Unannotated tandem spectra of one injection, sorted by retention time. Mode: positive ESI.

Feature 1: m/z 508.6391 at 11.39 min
505.3812/265|505.3296/403|478.2855/325|471.7838/319|469.3307/361|465.5241/313|442.2955/289|441.2960/1000|439.1727/373|381.1969/289|375.2098/271|319.8220/313|305.1604/271|303.9414/265|302.1780/331|301.9705/301|256.3148/337|226.9525/301|172.0346/283|133.0859/301|132.9918/301|111.0405/283.

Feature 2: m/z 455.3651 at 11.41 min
453.7913/1000|453.5202/977|453.2931/281|453.1979/222|452.7871/246|452.5189/796|452.3045/222|452.2097/234|420.7392/304|414.2663/275|371.1656/251|352.2956/310|304.9623/275|301.1411/240|289.0807/216|265.9588/222|256.3021/316|252.8759/287|250.8893/234|243.0926/257|184.8857/257|129.9865/228.

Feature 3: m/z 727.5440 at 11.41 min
725.4794/303|724.4881/261|723.4653/273|686.4401/497|685.4240/479|645.2760/267|623.9205/309|501.3050/267|456.9252/261|385.1860/279|368.9567/279|362.9361/279|320.8685/267|296.1922/273|255.1183/303|248.9043/346|227.9494/406|226.9492/1000|223.1377/309|207.0616/255|158.9590/261|135.0792/394.

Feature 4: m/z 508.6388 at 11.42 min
506.5783/600|505.5130/533|470.3297/767|469.3265/756|467.5100/500|454.4952/711|454.4655/500|441.2975/823|439.2544/489|439.1418/523|438.2415/956|437.2227/900|378.9196/478|371.1611/1000|362.9274/500|314.1566/644|285.8517/489|256.2628/833|220.1424/545|184.8945/634|184.1052/523|159.1433/467.

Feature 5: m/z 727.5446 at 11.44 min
725.9993/354|725.4312/741|704.9736/293|698.9944/354|661.4590/449|658.3721/422|625.4225/347|596.3846/320|595.0051/293|456.8348/408|420.8877/299|362.9380/293|341.2010/361|320.8576/490|277.0911/306|265.9653/299|243.9404/367|243.1701/361|228.9570/293|226.9492/1000|216.9211/299|107.9792/340.

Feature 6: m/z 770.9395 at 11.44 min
768.5436/124|768.4592/126|728.8225/117|702.8677/238|635.8716/166|634.8784/252|605.9088/179|566.8848/336|498.9003/331|431.8575/107|430.9114/184|362.9225/368|337.2023/105|337.1439/105|316.1632/114|294.9331/219|281.9320/110|227.9554/126|226.9497/1000|205.0590/117|125.1052/119|122.0951/168.

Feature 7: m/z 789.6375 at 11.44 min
787.5408/277|785.5776/273|770.8302/285|729.5285/490|727.4597/293|677.4318/257|653.8627/253|651.8632/249|617.4172/229|566.8837/309|515.8811/265|498.8998/225|495.5679/305|447.9037/402|430.9102/285|362.9299/402|297.0916/337|294.9365/225|279.0869/1000|226.9520/674|218.1303/229|216.9181/277.

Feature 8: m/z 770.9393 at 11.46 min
768.7959/90|726.3267/107|712.9698/100|711.1112/92|636.8767/121|635.8797/117|634.8642/152|633.5914/102|594.9666/117|568.8911/94|566.8889/371|498.9034/281|459.8311/92|455.1830/107|430.9105/369|370.3112/94|362.9269/244|349.1911/90|267.2977/117|227.9562/104|226.9513/1000|198.1591/111.

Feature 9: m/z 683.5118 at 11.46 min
681.5231/979|680.9476/521|614.3491/766|613.3401/1000|568.8864/585|550.7263/458|531.0706/447|526.4944/489|504.3306/500|428.2384/468|379.9172/873|375.8155/447|330.2046/574|283.2669/479|272.0362/500|257.1407/468|256.9621/532|228.1298/489|226.9491/1000|214.1165/479|186.8834/468|136.1056/479.

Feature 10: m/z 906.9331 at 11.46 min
904.5734/144|903.5724/175|870.1508/115|838.8245/151|772.4807/126|770.8499/211|713.0601/112|702.8555/281|634.8760/160|628.2457/142|540.8823/130|495.5605/135|494.5678/267|430.9174/166|362.9263/238|328.2367/121|299.0796/115|294.9449/187|260.9523/133|226.9517/1000|158.9615/198|147.9497/110.

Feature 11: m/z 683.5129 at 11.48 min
667.5614/541|635.3206/635|617.4257/517|614.3785/506|598.9145/576|543.9148/682|529.3063/517|501.2827/553|496.3359/765|481.8872/517|444.1059/494|402.1357/517|379.9275/1000|362.9312/776|357.1418/541|343.1484/506|294.9639/576|242.9234/705|230.9185/506|226.9456/906|190.0908/576|178.9946/564.

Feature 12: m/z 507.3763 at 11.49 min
505.8243/276|505.5082/289|505.2950/313|504.8311/362|504.5027/270|504.3506/289|504.2705/632|471.3258/289|469.3214/515|454.5080/301|441.3506/270|441.2971/1000|437.2366/632|436.9676/344|423.2165/276|290.2560/264|271.1506/294|260.8911/313|243.9404/264|226.9560/289|172.1182/270|129.9911/294.

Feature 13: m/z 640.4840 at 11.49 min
638.6925/306|638.2533/319|631.4291/375|586.6466/361|569.3010/486|504.9340/445|394.2215/389|362.9494/361|362.9211/340|312.2935/306|311.2885/639|284.2668/548|283.2640/1000|259.1102/306|255.2295/333|232.9795/417|216.9211/445|165.0107/361|158.9619/326|109.0780/306|108.0785/299|107.9731/326.

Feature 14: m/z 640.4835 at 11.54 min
606.9044/802|606.3849/944|594.6031/915|571.3326/662|570.3203/802|520.5709/620|470.3246/620|377.0552/662|361.1588/676|320.8625/788|311.2867/634|302.2061/676|284.2681/1000|283.2684/620|255.2235/606|232.0936/690|228.9513/662|227.1212/747|226.9523/958|209.0683/690|132.1763/690|122.1007/620.

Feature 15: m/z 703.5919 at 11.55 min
701.5361/143|701.3845/83|692.0784/80|635.4502/75|592.3937/126|591.4742/78|591.3845/325|566.8846/111|498.9001/154|479.2650/122|431.9088/80|430.9118/1000|362.9231/321|309.2034/87|269.9563/78|265.9616/140|226.9516/652|204.1542/93|200.1984/80|173.0754/83|160.9967/77|158.9632/193.

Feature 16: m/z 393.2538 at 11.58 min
391.2539/239|391.1943/497|375.1829/335|359.3302/239|354.3642/245|334.1725/222|308.3356/210|254.9244/239|233.1587/311|226.9533/1000|223.1109/270|207.2162/245|207.1561/317|189.0223/299|172.1129/245|158.9625/216|120.0947/317.

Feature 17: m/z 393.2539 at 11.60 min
391.2679/456|391.2320/297|391.1892/341|390.3002/348|390.2655/275|377.3372/312|362.2108/377|354.3720/580|351.2284/261|325.1696/268|260.1654/268|226.9501/500|204.0825/319|158.9878/348|158.9644/1000|151.0962/326|137.0595/362.

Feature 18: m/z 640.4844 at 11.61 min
638.6190/677|638.3393/677|579.3722/677|576.3536/785|569.2930/677|559.2543/754|539.7277/908|520.5777/662|436.9388/954|435.9493/693|402.2438/785|365.1025/677|336.9250/708|327.2353/862|320.8659/785|311.2922/739|283.2516/770|282.3411/785|228.9542/677|226.9541/1000|200.9620/892|158.9691/662.

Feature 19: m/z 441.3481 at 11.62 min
439.5088/795|439.4670/704|439.3842/579|439.2439/273|438.5067/1000|438.4582/398|438.2406/625|434.8242/432|372.1635/420|371.9562/420|371.1611/364|315.1544/443|309.0493/466|302.9572/443|275.1074/420|267.1515/466|215.0933/489|205.0849/454.

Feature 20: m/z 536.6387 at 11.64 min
534.8337/407|502.2639/500|473.1816/426|469.3230/741|401.2746/389|373.2008/379|369.2630/398|362.9377/454|354.3721/407|333.9401/407|299.1177/379|284.3379/435|282.3302/435|266.9792/537|266.3260/407|265.9607/1000|264.0542/500|241.1111/556|230.9218/407|226.9530/602|158.9644/407|129.9844/454.

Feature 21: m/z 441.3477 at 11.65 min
439.5085/948|439.3418/816|439.2410/684|439.1518/412|438.7618/382|438.6560/353|438.4983/559|438.2392/1000|437.2545/368|387.7679/331|372.1687/360|371.1609/691|324.3254/331|323.2870/346|304.9785/353|287.7051/353|275.1532/360|265.9596/603|243.9372/706|218.1126/404|189.1070/331|159.1633/463.

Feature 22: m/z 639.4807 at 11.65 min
637.4016/348|617.4057/237|606.4182/364|572.9182/369|570.3179/283|513.2811/222|485.7873/222|430.9097/258|356.3448/237|311.2964/475|294.9433/227|283.2607/232|243.9434/253|243.0956/227|241.2529/242|230.1147/232|228.9539/247|227.9553/237|226.9512/1000|159.9778/227|158.9618/374|121.0715/273.

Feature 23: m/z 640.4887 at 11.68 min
638.4090/630|608.4390/486|594.2723/486|574.3895/432|569.3127/964|543.0889/504|498.9074/441|443.3093/495|417.2644/459|315.1379/432|311.3003/1000|304.9796/423|303.1370/423|300.9677/423|299.0760/477|287.1519/423|287.0608/495|283.2591/784|243.9438/468|228.1387/450|226.9483/747|170.0903/414.

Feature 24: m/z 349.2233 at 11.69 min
347.2491/734|347.1681/694|347.1255/918|327.4081/857|311.1413/918|309.2031/877|305.1750/755|265.9648/673|219.1752/714|218.1740/1000|193.1266/1000|103.0389/938.

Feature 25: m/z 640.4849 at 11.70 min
638.6667/531|638.6074/531|638.5372/435|637.4529/409|575.0405/522|558.2618/444|430.9031/1000|404.1899/426|387.0242/470|362.9340/417|355.0804/487|312.2972/696|311.2947/652|299.3035/461|283.2613/496|265.9623/574|257.1058/574|226.9495/878|225.1131/435|158.9645/748|155.0776/461|108.0775/426.

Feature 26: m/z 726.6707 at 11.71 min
724.6280/357|724.4995/557|723.5014/1000|711.5150/357|708.5703/393|685.4347/450|592.8024/514|591.2883/428|362.9308/336|325.2727/386|320.8696/329|311.2939/329|297.1796/464|270.9838/329|253.0724/322|252.8779/421|227.9586/379|226.9517/571|207.0699/336|191.0690/400|184.8865/364|158.9638/343.

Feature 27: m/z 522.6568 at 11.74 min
520.5797/760|520.3693/793|520.3331/546|519.8352/892|519.5494/339|519.3062/421|465.5200/397|456.8488/339|455.3508/372|455.3070/951|397.2581/339|375.7538/339|332.0478/355|330.8594/380|271.3161/339|270.3126/1000|268.3083/463|264.0540/405|254.2831/380|252.8760/455|226.9650/405|131.0438/388.

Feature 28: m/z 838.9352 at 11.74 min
771.4893/172|704.5513/64|702.8597/413|634.8762/95|587.4713/59|566.8923/232|527.9201/67|498.9027/160|474.7669/70|469.9328/59|465.2195/60|431.9156/77|362.9262/200|338.9698/60|294.9356/161|265.9702/104|226.9920/64|226.9512/1000|158.9634/181|135.1140/58|129.9888/90|67.9047/60.

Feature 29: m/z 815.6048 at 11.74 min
815.5992/704|813.6085/541|783.9056/582|750.4276/520|746.4242/470|675.9327/663|607.8505/490|543.2932/541|498.9064/500|430.9148/663|362.9243/1000|337.8451/459|325.1649/500|320.8836/449|270.9825/694|266.9659/449|228.9481/470|226.9497/857|200.9478/449|158.9607/500|147.0024/480|135.0068/551.

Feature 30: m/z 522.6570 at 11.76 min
522.6622/416|520.5791/327|520.2976/165|519.8441/197|519.5603/162|510.4088/151|455.3050/215|453.2869/169|388.8463/180|366.1449/155|362.9191/155|320.8656/155|309.2029/176|277.1342/158|270.3152/1000|270.2764/176|265.9673/155|254.2861/176|238.0552/169|226.9492/430|190.9671/162|133.0872/169.

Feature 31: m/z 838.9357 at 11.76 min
836.7637/85|779.5986/92|771.4768/110|760.8176/98|756.8575/94|702.8574/211|634.8770/151|585.4630/96|566.8825/319|498.8991/192|495.8394/89|430.9097/124|386.2022/89|363.9295/90|362.9276/207|294.9361/115|279.0823/87|226.9519/1000|197.9748/85|188.0331/92|158.9626/133|122.0941/87.

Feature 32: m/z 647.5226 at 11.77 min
644.4965/311|616.8325/394|579.3430/341|578.2992/394|536.3228/379|535.3242/901|482.2687/341|474.1079/311|447.9073/432|443.9046/333|430.9110/1000|426.1323/424|423.2096/311|362.9191/311|349.1278/348|336.9261/348|226.9515/848|216.9006/341|207.2105/409|158.9643/659|156.9866/341|107.9647/326.

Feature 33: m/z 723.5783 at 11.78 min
721.8337/174|719.8261/339|685.4368/322|612.3674/201|611.3674/463|584.8837/211|507.8896/171|501.2574/265|500.2426/211|499.2426/1000|447.9001/289|420.2780/268|419.2782/272|371.0276/211|362.9263/222|327.1378/195|280.1538/185|251.1542/191|226.9508/393|217.0999/181|158.9604/285|129.9865/205.

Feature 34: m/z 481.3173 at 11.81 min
479.7574/157|479.3200/100|479.1779/140|463.2492/120|446.1503/171|442.2984/107|441.2970/1000|440.3392/127|421.2289/181|415.2747/120|390.3114/124|384.3192/117|350.1844/117|326.0659/164|325.8611/164|311.1865/127|283.1628/140|280.9803/130|257.1086/120|243.1235/174|149.0822/140|102.0895/124.

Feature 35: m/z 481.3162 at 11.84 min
479.5315/273|479.3525/352|479.2262/281|478.2885/345|447.2821/338|443.3070/324|441.2964/1000|430.9317/367|400.1946/309|394.9608/302|372.1747/281|353.1815/331|347.1784/331|343.1337/331|331.1744/367|329.3733/266|294.9435/360|294.1715/281|269.0673/316|226.9481/554|166.0913/324|107.9668/331.

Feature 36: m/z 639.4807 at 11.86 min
637.4129/311|570.3126/378|520.5717/338|504.9341/344|473.2115/298|430.9141/1000|351.3438/278|351.2319/324|333.9652/351|311.2970/298|308.1750/278|303.1649/404|300.9582/311|283.2575/285|255.2359/278|226.9511/523|216.9241/351|215.0815/331|207.1418/278|186.0898/351|171.0572/344|90.9765/411.

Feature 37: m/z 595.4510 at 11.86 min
592.6511/348|564.8542/439|557.2932/356|556.9033/364|547.2757/364|527.2906/333|526.3018/697|525.2907/727|456.8488/712|393.3730/371|392.8872/326|391.9096/379|362.9302/576|352.9010/364|329.2361/341|306.9047/485|282.3209/424|245.1136/492|226.9522/1000|217.1058/371|158.9676/326|120.9862/326.

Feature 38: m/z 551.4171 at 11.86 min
549.3248/406|539.4685/414|523.2619/398|518.8510/344|510.5483/336|503.2445/344|492.5525/562|482.2715/492|481.2642/1000|436.4811/328|423.2862/320|401.9323/422|390.1387/414|368.9453/406|331.3446/367|298.3401/554|283.2702/422|281.9488/383|211.0525/367|199.0947/414|158.9608/367|142.0626/328.

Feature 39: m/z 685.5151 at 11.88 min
683.8708/66|683.4349/1000|626.3043/59|624.8708/60|619.5494/74|614.3441/85|537.8799/60|468.2938/65|418.9250/64|386.1985/56|379.9104/60|362.9230/65|356.0786/59|341.0102/62|307.7107/56|265.9608/111|226.9524/112|225.0444/57|158.9620/146|150.1193/57|106.9643/59|93.0823/57.

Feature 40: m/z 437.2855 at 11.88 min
435.2896/509|435.2215/1000|434.2059/371|417.1022/310|399.1983/302|396.4019/302|375.2680/388|371.1966/379|369.2322/388|369.2017/328|320.2174/431|315.1735/362|307.2187/336|302.1852/457|299.1142/310|252.8744/483|251.0471/302|234.9948/405|189.0005/474|184.8926/526|165.0083/328|149.0240/414.

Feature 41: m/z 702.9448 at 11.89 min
701.4039/168|701.3417/80|699.5651/83|699.4738/98|663.4662/124|617.3668/97|607.3892/92|567.8967/85|566.8885/166|499.9012/103|498.8993/220|495.2646/125|431.9034/103|430.9146/1000|363.9331/139|362.9253/583|265.9700/98|227.9569/105|226.9506/959|198.0891/90|158.9635/256|132.0321/86.

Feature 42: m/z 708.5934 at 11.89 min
706.7811/211|665.4603/160|664.4539/488|663.4529/716|608.3985/171|607.3851/151|552.3325/232|551.3267/678|509.2274/143|500.9133/128|497.2721/126|496.2693/424|495.2648/1000|440.3105/134|440.2096/154|439.2010/343|430.9142/147|301.0999/115|298.9283/128|226.9492/431|197.9735/117|165.0170/122.

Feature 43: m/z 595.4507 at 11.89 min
593.3857/481|593.3356/233|540.8470/286|525.2867/736|489.2987/238|464.5200/233|392.9308/238|391.2561/243|375.2217/259|367.2465/233|362.9236/286|325.0681/259|324.3581/376|320.8694/227|319.2175/233|294.3287/296|282.3099/434|254.2832/370|243.1703/222|226.9532/1000|177.1120/243|158.9652/545.

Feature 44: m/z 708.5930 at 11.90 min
705.8117/57|705.5055/59|704.4429/52|666.4409/55|665.4586/135|664.4567/365|663.4512/926|608.3964/80|607.3923/248|553.3282/76|552.3328/233|551.3279/655|497.2742/156|496.2669/306|495.2661/1000|440.2336/70|440.2012/129|439.2004/529|430.9170/53|383.1377/162|226.9489/59|158.9648/53.

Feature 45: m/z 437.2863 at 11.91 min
435.2948/493|435.2511/584|434.2861/1000|395.3563/493|371.1588/1000|352.1163/532|320.8605/610|184.8891/597|113.0712/675.

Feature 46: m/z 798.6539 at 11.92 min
525.2848/45|498.8983/59|430.9185/89|401.9481/42|362.9304/54|226.9527/271|138.1020/42|137.1105/140|136.1117/1000|122.0953/63|106.0625/41.

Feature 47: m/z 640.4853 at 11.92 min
638.4644/633|637.6701/721|635.4208/677|575.9231/736|573.3423/633|507.1454/618|504.9319/633|284.8062/647|284.2605/662|283.3204/868|273.1696/691|261.1290/706|257.1342/765|243.1143/765|233.0736/691|226.9510/1000|185.8889/647|175.9616/779|172.0711/765|163.0354/706|158.9625/662|108.0764/647.

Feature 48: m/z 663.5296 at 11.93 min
661.5082/118|608.3941/129|607.3885/267|551.3246/192|498.2747/105|497.2693/134|496.2679/236|495.2645/1000|440.2081/520|439.2021/724|430.9180/238|384.1384/129|383.1370/348|362.9234/190|327.0887/94|307.1063/118|265.9618/153|238.9616/96|226.9478/204|171.0596/96|156.1448/105|120.9882/101.

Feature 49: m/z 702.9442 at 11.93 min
702.9401/92|701.4045/421|699.4884/120|685.4446/185|669.4593/157|663.4532/604|607.3956/129|566.8870/128|551.3344/294|500.9080/129|498.8976/183|495.2666/601|439.2044/227|430.9134/797|362.9252/565|333.0889/96|270.1387/107|265.9603/89|227.9562/168|226.9509/1000|204.0967/87|158.9629/492.

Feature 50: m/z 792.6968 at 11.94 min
789.5085/98|778.5092/105|728.4638/94|719.8774/109|532.8370/100|517.0613/103|464.2750/88|463.7956/86|463.2785/205|430.9083/205|320.8510/152|226.9857/92|158.9677/90|137.1221/109|136.1101/485|135.1045/128|134.0956/88|131.1608/132|130.1586/1000|129.1030/100|125.1067/197|108.0798/120.

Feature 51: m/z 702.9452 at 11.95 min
701.4029/503|700.5779/158|699.5578/133|699.3890/103|686.4230/122|685.4324/192|663.4546/799|607.3876/243|566.8890/133|551.3281/840|498.8996/151|495.2630/788|479.2558/103|439.2000/263|430.9122/770|362.9294/563|294.9327/116|252.8787/103|227.9574/147|226.9505/1000|158.9629/405|158.0203/98.

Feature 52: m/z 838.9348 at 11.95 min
774.8649/99|702.8693/265|686.4247/132|685.4333/184|634.8678/183|567.8795/135|566.8876/371|498.8938/101|468.7708/79|468.2970/87|430.9151/268|368.8720/87|362.9257/113|294.9412/119|226.9524/881|179.1594/81|176.1413/225|175.1235/211|174.0809/313|173.1088/76|173.0775/1000|158.9616/84.

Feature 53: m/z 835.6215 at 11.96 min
832.5963/63|831.5906/48|770.8580/51|702.8625/111|686.4291/95|685.4368/123|566.8889/147|498.9005/41|430.9137/84|362.9288/74|273.1429/40|226.9502/333|176.1450/100|175.1248/52|174.0797/72|173.0775/1000|158.9621/57.

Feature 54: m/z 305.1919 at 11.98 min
303.1887/412|303.1426/1000|303.1031/370|231.0846/395|212.2392/328|171.0986/429|126.9773/303|91.0561/471.

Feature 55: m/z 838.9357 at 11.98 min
771.4868/79|770.8545/92|703.8594/111|702.8634/166|635.8784/106|634.8719/195|567.8925/92|566.8870/278|498.9059/157|431.9025/82|430.9087/173|362.9253/200|250.1299/80|227.9581/104|226.9513/858|177.1418/138|176.1430/138|175.1335/106|174.0796/244|173.0788/1000|158.9620/210|101.0805/80.

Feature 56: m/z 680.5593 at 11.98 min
666.4545/58|665.4603/108|664.4555/405|663.4528/915|613.3373/46|608.3936/73|607.3993/99|552.3295/123|551.3268/254|497.2712/80|496.2697/336|495.3736/54|495.2640/1000|440.2064/113|439.2026/256|384.1569/43|383.1448/49|363.1689/51|307.1099/48|255.0607/43|226.9510/57|161.1073/41.

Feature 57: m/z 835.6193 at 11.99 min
833.6097/126|832.5920/132|831.5920/74|771.4673/96|770.8520/54|703.0297/42|702.8541/204|634.8765/117|566.8845/261|498.9004/85|493.0068/52|430.9160/118|362.9197/162|265.9659/66|227.9539/43|226.9504/427|177.1381/46|174.1289/51|174.0837/131|173.0780/1000|158.9630/105|129.9977/43.

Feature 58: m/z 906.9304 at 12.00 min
904.5723/156|903.5700/230|874.5945/116|842.5942/133|770.8427/255|703.8668/116|702.8658/291|635.8906/162|634.8768/291|627.2336/120|566.8814/116|494.5597/122|431.9311/131|430.9109/120|362.9275/226|352.8974/192|294.9451/217|265.9585/133|245.1009/614|243.0848/192|226.9517/1000|155.0280/124.

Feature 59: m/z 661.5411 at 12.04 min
659.3690/657|658.5057/435|658.3655/427|658.1612/389|608.3917/367|607.3920/847|550.3406/519|549.3355/542|498.9062/420|495.2661/1000|490.3315/626|489.3144/389|447.8992/496|430.9121/909|377.1921/657|362.9256/687|354.1919/420|226.9486/573|179.0686/618|172.1155/450|150.1338/443|123.0981/374.

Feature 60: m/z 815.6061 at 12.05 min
813.4772/63|811.7526/47|746.7738/46|731.6243/48|676.8589/51|576.3818/51|456.8572/69|437.9665/55|378.8731/50|362.9252/51|355.1888/46|325.2401/56|294.9393/48|243.9404/50|226.9473/91|198.9835/46|152.0663/52|151.1310/125|150.1272/1000|149.0337/82|135.1047/99|121.1022/63.

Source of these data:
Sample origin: Cyanobacteria
MS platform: maXis
Preparation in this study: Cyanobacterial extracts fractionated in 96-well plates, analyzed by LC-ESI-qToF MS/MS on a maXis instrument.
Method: LC-ESI-qToF MS/MS, maXis
Dataset: Cyanobacteria
